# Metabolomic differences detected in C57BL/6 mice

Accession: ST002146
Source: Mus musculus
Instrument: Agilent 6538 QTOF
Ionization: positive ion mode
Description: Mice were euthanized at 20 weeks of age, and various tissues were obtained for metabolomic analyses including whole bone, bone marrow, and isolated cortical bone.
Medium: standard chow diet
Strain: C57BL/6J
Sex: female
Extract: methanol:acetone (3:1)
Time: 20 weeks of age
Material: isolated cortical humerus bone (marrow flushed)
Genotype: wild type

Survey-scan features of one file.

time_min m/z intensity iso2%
4.25 1218.666 1.2e3 -
4.28 716.441 4.7e3 -
4.28 430.908 4.4e3 -
4.28 135.102 4.4e3 -
4.28 708.800 3.9e3 -
4.28 288.050 3.0e3 -
4.28 724.928 2.9e3 -
4.28 630.789 2.7e3 -
4.28 808.740 2.2e3 -
4.28 514.872 2.2e3 -
4.28 912.766 2.2e3 -
4.28 498.891 2.2e3 -
4.28 870.782 2.0e3 -
4.28 854.800 2.0e3 -
4.28 892.707 1.9e3 -
4.28 1048.735 1.7e3 -
4.28 986.695 1.6e3 81
4.28 1090.709 1.6e3 -
4.28 1244.669 1.4e3 -
4.28 540.878 1.4e3 -
4.28 304.025 1.3e3 -
4.30 572.824 3.8e3 -
4.30 624.837 3.5e3 -
4.30 776.790 3.5e3 -
4.30 362.924 3.5e3 -
4.30 724.778 3.0e3 69
4.30 144.977 2.6e3 -
4.30 834.738 2.2e3 -
4.30 760.812 2.2e3 -
4.30 938.767 2.1e3 -
4.30 424.027 2.1e3 -
4.30 672.762 1.9e3 -
4.30 997.722 1.8e3 -
4.30 996.723 1.7e3 -
4.30 1012.700 1.7e3 -
4.30 836.751 1.6e3 -
4.30 904.734 1.6e3 -
4.30 778.788 1.6e3 -
4.30 1056.681 1.6e3 -
4.30 960.695 1.5e3 -
